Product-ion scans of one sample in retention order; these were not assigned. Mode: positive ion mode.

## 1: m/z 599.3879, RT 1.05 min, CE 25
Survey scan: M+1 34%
599.389 / 1.00
298.199 / 0.09
184.168 / 0.08
294.875 / 0.08
476.191 / 0.07
343.905 / 0.07
460.846 / 0.07
228.826 / 0.07
253.154 / 0.07
520.047 / 0.07
419.811 / 0.06
265.799 / 0.06
203.852 / 0.06
183.093 / 0.06

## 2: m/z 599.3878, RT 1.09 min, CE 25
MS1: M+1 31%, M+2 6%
599.389 / 1.00
184.169 / 0.13
216.124 / 0.11
499.301 / 0.06
298.202 / 0.05
338.942 / 0.04
319.329 / 0.03
266.292 / 0.03

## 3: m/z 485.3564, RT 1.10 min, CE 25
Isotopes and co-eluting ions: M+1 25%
485.357 / 1.00
102.091 / 0.11
184.170 / 0.10
214.186 / 0.06
258.175 / 0.06
379.347 / 0.06
296.747 / 0.06

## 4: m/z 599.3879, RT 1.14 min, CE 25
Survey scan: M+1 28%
599.389 / 1.00
216.122 / 0.11
184.170 / 0.11
102.091 / 0.08
298.200 / 0.07
385.267 / 0.06
327.082 / 0.03
437.811 / 0.03
146.944 / 0.03
353.106 / 0.03
523.961 / 0.03
118.114 / 0.03
199.891 / 0.03
428.147 / 0.03
298.859 / 0.03
181.812 / 0.03
515.115 / 0.03
263.178 / 0.03

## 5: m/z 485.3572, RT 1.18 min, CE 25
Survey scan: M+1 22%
485.358 / 1.00
184.170 / 0.09
452.941 / 0.08
436.446 / 0.08
448.191 / 0.07
142.958 / 0.06
338.032 / 0.06
165.827 / 0.06
152.114 / 0.06

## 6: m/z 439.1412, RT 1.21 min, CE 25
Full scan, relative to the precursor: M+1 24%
439.141 / 1.00
277.088 / 0.07
206.891 / 0.05
388.391 / 0.05
250.864 / 0.04
420.816 / 0.04
175.219 / 0.04
377.131 / 0.04

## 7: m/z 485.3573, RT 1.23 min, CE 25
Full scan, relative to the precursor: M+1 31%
485.357 / 1.00
432.356 / 0.16
108.094 / 0.14
359.663 / 0.14
199.016 / 0.13
141.982 / 0.12
107.083 / 0.12
187.836 / 0.12
157.007 / 0.11

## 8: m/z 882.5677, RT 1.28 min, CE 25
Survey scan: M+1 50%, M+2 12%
882.564 / 1.00
581.370 / 0.07
550.738 / 0.04
487.272 / 0.04
460.338 / 0.04
837.034 / 0.04
835.554 / 0.04
815.676 / 0.04
596.291 / 0.04
242.276 / 0.04
479.034 / 0.04
370.358 / 0.04
439.706 / 0.03
316.374 / 0.03
637.117 / 0.03

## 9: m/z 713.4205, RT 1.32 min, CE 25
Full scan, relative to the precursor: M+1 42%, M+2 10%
713.421 / 1.00
216.123 / 0.40
298.202 / 0.18
499.300 / 0.14
123.117 / 0.07
500.313 / 0.03
285.180 / 0.03
299.202 / 0.03
217.128 / 0.03
467.513 / 0.02
639.817 / 0.02
505.302 / 0.02
614.466 / 0.02
225.999 / 0.02
272.099 / 0.02
409.964 / 0.02
179.805 / 0.02

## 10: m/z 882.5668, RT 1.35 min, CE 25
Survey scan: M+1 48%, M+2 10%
882.565 / 1.00
184.170 / 0.08
298.201 / 0.05
120.871 / 0.05
396.396 / 0.04
872.250 / 0.04
389.654 / 0.04
572.488 / 0.04
497.684 / 0.04
760.808 / 0.04

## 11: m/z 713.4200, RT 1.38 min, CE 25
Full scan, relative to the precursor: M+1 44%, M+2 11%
713.420 / 1.00
216.123 / 0.42
298.201 / 0.23
499.301 / 0.15
123.117 / 0.07
711.409 / 0.06
202.107 / 0.03
500.306 / 0.03
217.129 / 0.03
121.002 / 0.03
206.944 / 0.03
607.380 / 0.03
209.227 / 0.02
208.216 / 0.02

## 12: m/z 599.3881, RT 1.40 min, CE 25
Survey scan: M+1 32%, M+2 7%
599.389 / 1.00
216.124 / 0.11
298.202 / 0.11
184.170 / 0.07
499.301 / 0.04
326.777 / 0.04
446.171 / 0.04
305.707 / 0.04
510.302 / 0.04
133.021 / 0.04
426.217 / 0.04
212.759 / 0.03
229.815 / 0.03

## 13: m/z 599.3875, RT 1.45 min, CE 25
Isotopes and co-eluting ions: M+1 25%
599.390 / 1.00
216.122 / 0.12
184.168 / 0.09
551.621 / 0.08
386.265 / 0.08
429.792 / 0.07
120.869 / 0.07
100.044 / 0.07
298.204 / 0.07
337.110 / 0.07
414.903 / 0.07
118.122 / 0.07
258.790 / 0.07
396.996 / 0.06
175.986 / 0.06

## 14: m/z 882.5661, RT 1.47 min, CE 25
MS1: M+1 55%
882.566 / 1.00
208.160 / 0.08
810.290 / 0.07
118.891 / 0.07
411.651 / 0.07
821.184 / 0.07
214.146 / 0.07
184.167 / 0.06
626.343 / 0.06
106.045 / 0.06
544.052 / 0.06
295.254 / 0.06
111.033 / 0.05

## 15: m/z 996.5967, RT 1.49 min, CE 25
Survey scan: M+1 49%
996.592 / 1.00
216.122 / 0.21
435.289 / 0.18
461.889 / 0.15
686.584 / 0.14
305.039 / 0.14
429.341 / 0.13
550.307 / 0.13
335.371 / 0.12
380.730 / 0.12
339.842 / 0.12
373.664 / 0.12
486.302 / 0.12

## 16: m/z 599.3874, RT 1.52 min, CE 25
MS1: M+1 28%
599.388 / 1.00
208.799 / 0.18
358.790 / 0.16
349.404 / 0.16
397.684 / 0.15
216.121 / 0.15
470.097 / 0.15
149.022 / 0.15
184.174 / 0.14

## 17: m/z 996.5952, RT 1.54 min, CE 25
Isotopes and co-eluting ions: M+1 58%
996.595 / 1.00
216.121 / 0.34
581.386 / 0.29
879.563 / 0.21
257.113 / 0.21
139.945 / 0.20
148.110 / 0.19
479.355 / 0.19
881.894 / 0.19
821.752 / 0.19
129.126 / 0.18
107.867 / 0.18
630.320 / 0.18
312.990 / 0.17
393.352 / 0.16
241.827 / 0.16

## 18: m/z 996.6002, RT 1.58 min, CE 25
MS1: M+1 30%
996.609 / 1.00
969.440 / 0.28
224.838 / 0.27
452.450 / 0.25
282.341 / 0.25
292.196 / 0.25
554.030 / 0.25
939.724 / 0.25
252.824 / 0.24
164.933 / 0.23
589.939 / 0.23
103.039 / 0.22
440.754 / 0.22
152.964 / 0.21
116.863 / 0.21
275.257 / 0.20

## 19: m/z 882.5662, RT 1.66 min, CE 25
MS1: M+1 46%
882.565 / 1.00
880.954 / 0.28
185.983 / 0.27
529.226 / 0.23
484.420 / 0.20
423.713 / 0.20
592.264 / 0.20
572.309 / 0.18
718.886 / 0.18
114.047 / 0.17

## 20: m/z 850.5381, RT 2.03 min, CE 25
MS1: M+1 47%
850.539 / 1.00
768.459 / 0.16
327.042 / 0.11
365.288 / 0.11
639.059 / 0.10
803.195 / 0.10
410.441 / 0.10
554.753 / 0.10
341.199 / 0.10
275.971 / 0.10
133.038 / 0.10
590.802 / 0.10
729.169 / 0.09
590.861 / 0.08

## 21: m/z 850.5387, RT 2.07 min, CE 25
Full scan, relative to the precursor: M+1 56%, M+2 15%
850.538 / 1.00
768.464 / 0.19
726.734 / 0.11
600.696 / 0.10
276.282 / 0.10
571.512 / 0.10
579.530 / 0.09
234.871 / 0.09
591.155 / 0.09
155.187 / 0.08

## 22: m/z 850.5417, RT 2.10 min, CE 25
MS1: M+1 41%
850.536 / 1.00
768.460 / 0.23
203.049 / 0.13
258.878 / 0.11
119.870 / 0.11
713.754 / 0.11
786.121 / 0.10
275.314 / 0.09
371.784 / 0.09
332.912 / 0.08

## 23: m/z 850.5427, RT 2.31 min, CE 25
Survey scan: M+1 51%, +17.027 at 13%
850.537 / 1.00
768.458 / 0.23
213.241 / 0.13
637.275 / 0.13
505.846 / 0.12
623.763 / 0.11
513.524 / 0.11
163.089 / 0.10
195.878 / 0.10
825.461 / 0.10
114.961 / 0.10
131.994 / 0.10
348.134 / 0.09

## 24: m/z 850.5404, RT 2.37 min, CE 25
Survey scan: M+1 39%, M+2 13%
850.539 / 1.00
262.970 / 0.16
286.010 / 0.15
691.042 / 0.15

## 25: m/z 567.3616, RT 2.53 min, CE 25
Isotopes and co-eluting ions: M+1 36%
567.362 / 1.00
485.290 / 0.21
233.239 / 0.10
195.977 / 0.09
123.940 / 0.08
321.940 / 0.08
317.943 / 0.08

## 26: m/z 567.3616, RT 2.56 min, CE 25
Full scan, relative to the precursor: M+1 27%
567.364 / 1.00
485.287 / 0.18
412.997 / 0.11
173.139 / 0.10
271.901 / 0.10
468.473 / 0.09
133.866 / 0.09
330.206 / 0.09
134.885 / 0.09
189.056 / 0.08

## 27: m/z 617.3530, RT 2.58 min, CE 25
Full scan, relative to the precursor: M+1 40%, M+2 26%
581.380 / 1.00
617.353 / 0.80
106.054 / 0.25
317.907 / 0.25
284.895 / 0.24
216.121 / 0.24
514.615 / 0.23
122.045 / 0.22
578.046 / 0.22
569.519 / 0.22
520.649 / 0.22
396.803 / 0.21
193.991 / 0.20
104.887 / 0.20

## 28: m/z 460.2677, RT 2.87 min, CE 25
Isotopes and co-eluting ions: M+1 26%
415.211 / 1.00
119.085 / 0.98
460.270 / 0.75
224.895 / 0.33
280.232 / 0.28
273.087 / 0.28
267.987 / 0.27
337.883 / 0.26
227.930 / 0.26
123.076 / 0.24

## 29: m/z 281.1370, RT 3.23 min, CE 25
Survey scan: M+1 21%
135.080 / 1.00
281.139 / 0.92
176.270 / 0.50
115.379 / 0.48
129.777 / 0.42
134.785 / 0.42

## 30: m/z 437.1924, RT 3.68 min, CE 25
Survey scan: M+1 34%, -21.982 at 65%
437.192 / 1.00
395.144 / 0.09
194.223 / 0.09
203.064 / 0.09
162.912 / 0.08
401.679 / 0.08
244.058 / 0.08
270.076 / 0.08
225.173 / 0.08

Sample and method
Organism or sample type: Hevea spruceana
Mass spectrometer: Thermo LTQ XL
Method: positive mode, reversed phase C18
Material: latex
Run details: sample source: Latex; chromatography: Reversed phase; CERI L-column3 C18 Metal-Free column (100 x 2mm, 2µm)
Study: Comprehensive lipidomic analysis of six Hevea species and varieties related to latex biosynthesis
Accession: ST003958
